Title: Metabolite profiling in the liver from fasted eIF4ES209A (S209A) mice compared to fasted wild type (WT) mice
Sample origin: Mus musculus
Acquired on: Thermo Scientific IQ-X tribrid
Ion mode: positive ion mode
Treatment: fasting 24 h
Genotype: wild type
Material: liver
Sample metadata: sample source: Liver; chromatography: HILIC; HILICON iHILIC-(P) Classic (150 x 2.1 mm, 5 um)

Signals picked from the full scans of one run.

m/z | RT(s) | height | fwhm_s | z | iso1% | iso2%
155.011 | 498 | 4.6e4 | 6 | - | - | -
263.088 | 498 | 4.3e4 | 10 | - | - | -
347.157 | 500 | 3.2e5 | 9 | 1 | 12 | -
302.064 | 500 | 2.9e5 | 9 | - | - | -
218.150 | 500 | 1.7e5 | 9 | - | - | -
188.056 | 500 | 1.6e5 | 7 | - | - | -
142.050 | 500 | 8.8e4 | 10 | - | - | -
262.129 | 500 | 6.2e4 | 7 | - | - | -
206.079 | 500 | 5.5e4 | 7 | - | - | -
519.039 | 500 | 4.8e4 | 6 | - | - | -
276.119 | 501 | 4.7e5 | 9 | 1 | 11 | -
88.112 | 501 | 2.5e5 | 32 | - | - | -
408.235 | 501 | 2.4e5 | 13 | 1 | 21 | -
292.140 | 501 | 2.1e5 | 9 | - | - | -
255.065 | 501 | 1.2e5 | 9 | - | - | -
671.061 | 501 | 7.8e4 | 6 | - | - | -
452.134 | 501 | 6.8e4 | 10 | - | - | -
290.124 | 501 | 5.3e4 | 9 | - | - | -
98.096 | 501 | 4.9e4 | 7 | - | - | -
231.027 | 501 | 4.6e4 | 6 | - | - | -
125.090 | 501 | 4.6e4 | 76 | - | - | -
362.087 | 501 | 4.5e4 | 9 | - | - | -
187.019 | 501 | 4.0e4 | 7 | - | - | -
288.119 | 501 | 3.8e4 | 12 | - | - | -
213.016 | 503 | 4.6e5 | 7 | - | - | -
384.133 | 503 | 2.8e5 | 10 | - | - | -
351.213 | 503 | 2.2e5 | 9 | - | - | -
336.141 | 503 | 1.9e5 | 9 | - | - | -
973.114 | 503 | 1.2e5 | 6 | - | - | -
482.199 | 503 | 9.9e4 | 7 | - | - | -
227.066 | 503 | 9.6e4 | 9 | - | - | -
342.070 | 503 | 8.2e4 | 7 | - | - | -
573.100 | 503 | 7.8e4 | 7 | - | - | -
347.026 | 503 | 7.6e4 | 10 | - | - | -
308.134 | 503 | 6.6e4 | 7 | - | - | -
313.117 | 503 | 6.5e4 | 9 | - | - | -
304.151 | 503 | 4.6e4 | 6 | - | - | -
431.130 | 503 | 4.6e4 | 6 | - | - | -
81.260 | 503 | 4.1e4 | 6 | - | - | -
450.129 | 504 | 1.2e5 | 10 | - | - | -
238.092 | 504 | 1.0e5 | 10 | - | - | -
151.087 | 504 | 6.7e4 | 10 | - | - | -
275.135 | 504 | 5.9e4 | 6 | - | - | -
114.091 | 504 | 5.1e4 | 38 | - | - | -
165.066 | 504 | 4.4e4 | 18 | - | - | -
147.084 | 504 | 4.0e4 | 27 | - | - | -
134.081 | 506 | 3.0e5 | 7 | - | - | -
332.157 | 506 | 2.6e5 | 9 | - | - | -
191.066 | 506 | 2.5e5 | 9 | - | - | -
560.080 | 506 | 2.3e5 | 9 | 1 | 20 | -
260.053 | 506 | 2.2e5 | 7 | - | - | -
813.151 | 506 | 1.8e5 | 7 | - | - | -
360.062 | 506 | 8.8e4 | 9 | - | - | -
119.053 | 506 | 6.3e4 | 9 | - | - | -
323.182 | 506 | 6.1e4 | 11 | - | - | -
705.199 | 506 | 5.2e4 | 6 | - | - | -
318.178 | 506 | 4.3e4 | 6 | - | - | -
118.123 | 506 | 4.1e4 | 27 | - | - | -
187.072 | 506 | 4.0e4 | 8 | - | - | -
112.051 | 507 | 3.7e5 | 8 | - | - | -
420.164 | 507 | 2.3e5 | 14 | 1 | 18 | -
378.073 | 507 | 1.8e5 | 8 | - | - | -
339.071 | 507 | 1.6e5 | 8 | - | - | -
184.066 | 507 | 1.2e5 | 15 | - | - | -
241.049 | 507 | 1.2e5 | 8 | - | - | -
360.130 | 507 | 1.2e5 | 9 | - | - | -
212.086 | 507 | 1.1e5 | 24 | - | - | -
320.219 | 507 | 8.2e4 | 9 | - | - | -
245.061 | 507 | 7.0e4 | 8 | - | - | -
729.046 | 507 | 5.9e4 | 6 | - | - | -
428.159 | 507 | 5.6e4 | 8 | - | - | -
336.112 | 507 | 5.3e4 | 6 | - | - | -
116.053 | 507 | 4.7e4 | 11 | - | - | -
389.114 | 507 | 4.5e4 | 14 | - | - | -
122.278 | 507 | 4.1e4 | 6 | - | - | -
806.570 | 507 | 4.1e4 | 26 | - | - | -
305.146 | 507 | 3.6e4 | 6 | - | - | -
411.105 | 509 | 2.1e5 | 9 | 1 | 18 | -
192.033 | 509 | 2.0e5 | 14 | - | - | -
932.125 | 509 | 1.0e5 | 6 | - | - | -
428.177 | 509 | 8.2e4 | 8 | - | - | -
106.086 | 509 | 6.1e4 | 15 | - | - | -
296.098 | 509 | 5.7e4 | 15 | - | - | -
278.088 | 509 | 4.8e4 | 15 | - | - | -
229.047 | 509 | 3.7e4 | 6 | - | - | -
212.111 | 509 | 3.6e4 | 24 | - | - | -
262.104 | 510 | 5.7e5 | 11 | 1 | 9 | -
284.054 | 510 | 3.4e5 | 12 | - | - | -
323.109 | 510 | 1.9e5 | 11 | - | - | -
282.119 | 510 | 7.0e4 | 14 | - | - | -
288.108 | 510 | 5.1e4 | 26 | - | - | -
146.027 | 510 | 4.2e4 | 23 | - | - | -
324.130 | 512 | 5.7e5 | 11 | 1 | 14 | -
405.011 | 512 | 4.5e5 | 9 | 1 | 11 | -
126.055 | 512 | 3.1e5 | 9 | - | - | -
172.072 | 512 | 2.2e5 | 12 | - | - | -
422.037 | 512 | 1.9e5 | 11 | - | - | -
96.044 | 512 | 1.9e5 | 11 | - | - | -
182.058 | 512 | 1.8e5 | 9 | - | - | -
98.060 | 512 | 1.3e5 | 15 | - | - | -
306.119 | 512 | 1.0e5 | 11 | - | - | -
625.116 | 512 | 9.0e4 | 9 | - | - | -
127.039 | 512 | 7.0e4 | 9 | - | - | -
572.069 | 512 | 5.4e4 | 9 | - | - | -
109.028 | 512 | 4.1e4 | 6 | - | - | -
809.013 | 512 | 3.7e4 | 6 | - | - | -
178.134 | 513 | 1.8e5 | 17 | - | - | -
630.071 | 513 | 1.1e5 | 11 | 1 | 26 | -
108.044 | 513 | 4.1e4 | 6 | - | - | -
242.079 | 513 | 4.0e4 | 15 | - | - | -
223.093 | 513 | 3.7e4 | 15 | - | - | -
238.075 | 515 | 3.5e5 | 12 | 1 | 8 | -
132.138 | 515 | 1.9e5 | 9 | - | - | -
342.140 | 515 | 1.1e5 | 9 | - | - | -
280.103 | 515 | 9.6e4 | 8 | - | - | -
400.245 | 515 | 8.9e4 | 21 | - | - | -
365.208 | 515 | 8.9e4 | 33 | 1 | 26 | -
235.093 | 515 | 8.1e4 | 11 | - | - | -
541.092 | 515 | 7.9e4 | 8 | - | - | -
205.104 | 515 | 7.4e4 | 8 | - | - | -
629.137 | 515 | 7.4e4 | 9 | - | - | -
113.107 | 515 | 5.3e4 | 39 | - | - | -
262.092 | 515 | 5.3e4 | 9 | - | - | -
458.179 | 515 | 5.1e4 | 8 | - | - | -
320.134 | 515 | 5.1e4 | 15 | - | - | -
349.136 | 515 | 5.0e4 | 9 | - | - | -
313.177 | 515 | 4.5e4 | 26 | - | - | -
233.915 | 515 | 4.2e4 | 48 | - | - | -
294.101 | 515 | 4.0e4 | 6 | - | - | -
915.173 | 515 | 3.9e4 | 9 | - | - | -
244.082 | 515 | 3.9e4 | 6 | - | - | -
298.097 | 516 | 5.6e5 | 11 | 1 | 14 | -
220.064 | 516 | 4.9e5 | 8 | - | - | -
318.130 | 516 | 4.4e5 | 23 | - | - | -
74.096 | 516 | 4.3e5 | 14 | - | - | -
214.108 | 516 | 2.2e5 | 6 | - | - | -
160.097 | 516 | 2.0e5 | 61 | - | - | -
291.119 | 516 | 1.9e5 | 8 | - | - | -
394.129 | 516 | 1.8e5 | 6 | - | - | -
324.060 | 516 | 1.8e5 | 9 | - | - | -
180.087 | 516 | 1.6e5 | 11 | - | - | -
559.159 | 516 | 1.5e5 | 9 | 1 | 17 | -
170.093 | 516 | 1.5e5 | 18 | - | - | -
234.077 | 516 | 1.5e5 | 6 | - | - | -
292.114 | 516 | 1.4e5 | 11 | - | - | -
202.180 | 516 | 1.2e5 | 78 | - | - | -
194.154 | 516 | 1.0e5 | 35 | - | - | -
203.038 | 516 | 1.0e5 | 8 | - | - | -
239.032 | 516 | 9.8e4 | 8 | - | - | -
272.089 | 516 | 9.2e4 | 9 | - | - | -
615.155 | 516 | 9.2e4 | 8 | - | - | -
381.151 | 516 | 9.1e4 | 6 | - | - | -
250.094 | 516 | 8.9e4 | 8 | - | - | -
123.058 | 516 | 8.6e4 | 21 | - | - | -
342.625 | 516 | 8.0e4 | 9 | - | - | -
527.077 | 516 | 7.9e4 | 9 | - | - | -
519.179 | 516 | 7.1e4 | 8 | - | - | -
383.219 | 516 | 6.7e4 | 24 | - | - | -
166.098 | 516 | 6.4e4 | 61 | - | - | -
330.204 | 516 | 6.4e4 | 8 | - | - | -
250.051 | 516 | 6.3e4 | 5 | - | - | -
259.129 | 516 | 5.4e4 | 8 | - | - | -
254.070 | 516 | 5.4e4 | 8 | - | - | -
228.233 | 516 | 4.7e4 | 80 | - | - | -
167.093 | 516 | 4.6e4 | 38 | - | - | -
758.570 | 516 | 4.2e4 | 51 | - | - | -
76.076 | 516 | 4.0e4 | 29 | - | - | -
308.113 | 516 | 4.0e4 | 14 | - | - | -
158.097 | 516 | 3.8e4 | 55 | - | - | -
264.108 | 518 | 1.3e5 | 9 | 1 | 28 | -
289.151 | 518 | 7.1e4 | 8 | - | - | -
487.117 | 518 | 5.4e4 | 8 | - | - | -
407.167 | 518 | 5.1e4 | 17 | - | - | -
251.070 | 518 | 5.1e4 | 64 | - | - | -
187.108 | 518 | 4.6e4 | 35 | - | - | -
282.101 | 519 | 4.3e4 | 6 | - | - | -
411.162 | 519 | 3.9e4 | 6 | - | - | -
993.225 | 521 | 5.0e5 | 8 | 1 | 36 | 19
236.077 | 521 | 4.1e5 | 8 | - | - | -
367.136 | 521 | 2.0e5 | 8 | - | - | -
497.117 | 521 | 2.0e5 | 8 | 2 | 37 | -
182.045 | 521 | 1.7e5 | 8 | - | - | -
312.134 | 521 | 1.1e5 | 12 | 2 | 27 | -
748.299 | 521 | 7.8e4 | 8 | - | - | -
221.077 | 521 | 6.9e4 | 9 | - | - | -
366.188 | 521 | 4.7e4 | 9 | - | - | -
154.050 | 521 | 4.5e4 | 14 | - | - | -
314.124 | 521 | 4.2e4 | 9 | - | - | -
469.107 | 521 | 4.1e4 | 8 | - | - | -
374.130 | 522 | 3.7e5 | 9 | 1 | 17 | -
697.102 | 522 | 2.9e5 | 8 | 1 | 25 | -
233.067 | 522 | 1.6e5 | 9 | - | - | -
371.037 | 522 | 9.4e4 | 11 | - | - | -
917.103 | 522 | 6.3e4 | 6 | - | - | -
138.043 | 522 | 5.4e4 | 8 | - | - | -
292.085 | 522 | 3.8e4 | 15 | - | - | -
620.101 | 522 | 3.8e4 | 6 | - | - | -
283.046 | 524 | 4.8e5 | 8 | - | - | -
776.085 | 524 | 3.6e5 | 8 | 1 | 26 | -
645.961 | 524 | 8.7e4 | 8 | - | - | -
